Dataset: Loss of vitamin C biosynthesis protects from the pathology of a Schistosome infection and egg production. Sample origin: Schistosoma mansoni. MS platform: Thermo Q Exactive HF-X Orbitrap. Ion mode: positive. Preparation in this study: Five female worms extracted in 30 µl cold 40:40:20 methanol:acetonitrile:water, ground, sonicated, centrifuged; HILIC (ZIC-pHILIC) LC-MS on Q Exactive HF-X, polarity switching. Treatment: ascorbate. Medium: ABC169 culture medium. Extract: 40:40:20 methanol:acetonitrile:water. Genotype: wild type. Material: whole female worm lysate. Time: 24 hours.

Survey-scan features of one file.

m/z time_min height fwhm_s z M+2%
229.154 6.51 3.9e5 12 - -
116.107 6.51 3.9e5 8 - -
111.091 6.51 3.7e5 8 - -
101.107 6.51 2.1e5 6 - -
127.122 6.51 2.1e5 8 - -
109.076 6.51 2.1e5 13 - -
115.742 6.51 8.4e4 6 - -
250.051 6.53 1.4e6 7 1 7
309.137 6.53 7.6e5 6 - -
144.982 6.53 1.1e5 7 - -
123.044 6.55 5.9e5 5 - -
188.074 6.55 5.9e5 7 - -
234.076 6.55 5.5e5 10 - -
296.065 6.55 3.6e5 12 - -
199.001 6.55 2.7e5 7 - -
170.063 6.55 2.4e5 8 - -
94.045 6.55 2.0e5 7 - -
115.087 6.55 1.9e5 7 - -
185.021 6.55 9.7e4 15 - -
146.980 6.55 7.5e4 18 - -
207.077 6.55 5.6e4 5 - -
124.039 6.55 5.3e4 6 - -
212.118 6.57 1.9e6 8 - -
122.081 6.57 1.7e6 9 - -
170.129 6.57 1.5e6 6 - -
95.060 6.57 1.3e6 13 - -
222.055 6.57 7.0e5 6 - -
97.076 6.57 6.9e5 5 - -
140.002 6.57 6.7e5 7 - -
116.048 6.57 6.5e5 5 - -
167.048 6.57 5.3e5 9 - -
183.061 6.57 4.6e5 5 - -
166.051 6.57 4.4e5 8 - -
322.186 6.57 4.1e5 12 - -
162.116 6.57 4.0e5 6 - -
154.005 6.57 2.9e5 6 - -
222.004 6.57 2.5e5 7 - -
195.031 6.57 1.5e5 4 - -
204.086 6.57 1.2e5 6 - -
148.096 6.57 1.2e5 8 - -
124.024 6.57 1.1e5 12 - -
289.205 6.57 1.0e5 4 - -
473.238 6.57 9.5e4 10 - -
144.927 6.57 9.4e4 6 - -
162.124 6.57 9.3e4 9 - -
207.080 6.57 8.4e4 13 - -
162.099 6.57 7.5e4 10 - -
247.003 6.57 7.2e4 14 - -
169.133 6.57 7.0e4 21 - -
112.978 6.57 6.6e4 13 - -
200.022 6.57 6.2e4 14 - -
207.992 6.57 4.7e4 7 - -
162.151 6.59 2.7e5 12 - -
162.075 6.59 2.0e5 7 - -
162.107 6.59 1.1e5 9 - -
139.018 6.59 1.1e5 7 - -
105.042 6.61 9.1e5 3 - -
140.068 6.61 7.0e5 6 - -
118.084 6.61 6.0e5 12 - -
118.110 6.61 4.9e5 15 - -
156.042 6.61 4.2e5 6 - -
162.108 6.61 2.3e5 8 - -
99.091 6.61 1.4e5 9 - -
637.305 6.65 6.8e4 7 - -
164.066 6.65 5.7e4 11 - -
123.079 6.65 4.9e4 8 - -
206.077 6.67 6.1e5 8 - -
206.991 6.67 4.6e5 8 - -
97.076 6.67 4.3e5 13 - -
140.003 6.67 2.5e5 16 - -
226.044 6.67 2.2e5 7 - -
310.175 6.67 2.2e5 5 - -
78.956 6.67 2.1e5 10 - -
242.018 6.67 2.0e5 7 - -
160.133 6.67 1.4e5 7 - -
103.054 6.67 1.4e5 10 - -
74.108 6.67 1.3e5 9 - -
246.206 6.67 1.2e5 7 - -
185.059 6.67 1.1e5 7 - -
143.081 6.67 1.0e5 6 - -
158.012 6.67 1.0e5 7 - -
109.065 6.67 9.8e4 5 - -
225.072 6.67 9.5e4 10 - -
163.968 6.67 9.2e4 8 - -
179.054 6.67 9.0e4 12 - -
103.039 6.67 8.9e4 12 - -
264.072 6.67 8.9e4 6 - -
263.061 6.67 8.4e4 8 - -
390.136 6.67 8.3e4 6 - -
128.953 6.67 8.3e4 14 - -
74.084 6.67 7.9e4 8 - -
133.105 6.67 5.6e4 12 - -
783.569 6.67 4.7e4 5 - -
261.200 6.67 4.5e4 7 - -
463.302 6.67 4.1e4 9 - -
91.054 6.68 2.3e6 8 1 -
119.049 6.68 2.3e6 7 1 -
104.071 6.68 1.9e6 8 - -
147.044 6.68 1.1e6 5 1 -
104.992 6.68 9.9e5 10 - -
204.995 6.68 8.1e5 7 - -
95.049 6.68 7.7e5 6 - -
75.100 6.68 3.9e5 5 - -
121.065 6.68 2.7e5 7 - -
208.990 6.68 2.5e5 8 - -
199.039 6.68 2.1e5 15 - -
125.071 6.68 2.0e5 24 - -
144.102 6.68 1.5e5 9 - -
120.966 6.68 1.1e5 13 - -
305.097 6.68 1.1e5 8 - -
126.102 6.68 1.1e5 21 - -
289.205 6.68 9.4e4 6 - -
280.048 6.68 9.1e4 8 - -
177.142 6.68 8.5e4 20 - -
107.049 6.68 7.6e4 8 - -
137.059 6.68 6.8e4 10 - -
223.107 6.68 6.7e4 10 - -
543.275 6.68 6.3e4 7 - -
150.112 6.68 6.2e4 9 - -
164.070 6.68 5.3e4 7 - -
112.075 6.68 5.2e4 14 - -
184.062 6.68 4.4e4 14 - -
111.044 6.68 4.3e4 13 - -
223.058 6.68 4.1e4 8 - -
382.043 6.68 3.7e4 15 - -
77.822 6.68 3.3e4 8 - -
98.919 6.70 1.2e5 24 - -
261.143 6.70 1.1e5 7 - -
138.055 6.70 9.2e4 12 - -
208.074 6.70 7.8e4 8 - -
546.398 6.70 6.9e4 14 - -
139.988 6.70 5.0e4 9 - -
236.148 6.70 4.7e4 8 - -
228.232 6.70 4.3e4 8 - -
136.087 6.70 3.7e4 7 - -
79.990 6.72 7.8e5 9 - -
139.050 6.72 7.4e5 7 - -
105.042 6.72 6.4e5 7 - -
115.087 6.72 2.2e5 9 - -
118.077 6.72 1.3e5 14 - -
113.071 6.72 1.3e5 12 - -
186.123 6.72 1.2e5 17 - -
284.330 6.72 8.4e4 13 - -
145.097 6.72 7.6e4 7 - -
295.128 6.72 7.0e4 9 - -
224.127 6.72 5.8e4 13 - -
118.097 6.72 5.7e4 9 - -
332.330 6.72 5.6e4 18 - -
137.070 6.72 4.4e4 7 - -
227.113 6.74 6.3e5 7 - -
104.126 6.74 4.7e5 5 - -
104.087 6.74 4.2e5 5 - -
244.128 6.74 3.8e5 8 - -
124.087 6.74 3.4e5 22 - -
244.093 6.74 1.2e5 9 - -
458.345 6.74 1.0e5 9 - -
262.200 6.74 9.7e4 16 - -
244.096 6.74 6.4e4 8 - -
132.121 6.74 5.6e4 6 - -
109.101 6.74 3.8e4 12 - -
194.081 6.74 3.8e4 7 - -
167.055 6.74 3.6e4 14 - -
118.088 6.76 5.1e5 13 - -
111.055 6.76 2.0e5 10 - -
80.948 6.78 3.6e5 28 - -
96.922 6.78 2.8e5 31 - -
112.895 6.78 1.6e5 12 - -
146.128 6.78 1.6e5 15 - -
124.058 6.78 4.6e4 6 - -
171.114 6.80 1.0e5 7 - -
104.087 6.84 1.6e6 5 - -
104.071 6.84 1.3e6 5 - -
165.054 6.84 4.1e5 5 - -
123.084 6.84 1.9e5 18 - -
257.124 6.84 1.4e5 18 - -
303.201 6.84 1.1e5 7 - -
195.122 6.84 8.4e4 6 - -
637.302 6.84 7.0e4 8 - -
369.121 6.84 5.6e4 15 - -
170.092 6.86 6.7e5 7 - -
105.104 6.86 4.6e5 3 - -
218.113 6.86 2.0e5 9 - -
248.123 6.86 1.7e5 10 - -
345.223 6.86 1.7e5 10 - -
955.952 6.86 1.1e5 8 - -
203.102 6.86 9.2e4 10 - -
94.065 6.86 8.3e4 12 - -
422.104 6.86 7.0e4 3 - -
122.106 6.86 6.3e4 8 - -
127.050 6.90 1.6e6 7 - -
205.067 6.90 3.7e5 10 - -
81.045 6.90 3.4e5 9 - -
464.142 6.90 1.2e5 20 - -
346.330 6.90 9.9e4 21 - -
574.092 6.90 7.9e4 15 - -
239.105 6.91 1.5e6 5 - -
104.071 6.91 8.6e5 5 1 -
104.086 6.91 6.7e5 5 - -
140.068 6.91 6.7e5 7 - -
105.104 6.91 5.7e5 5 - -
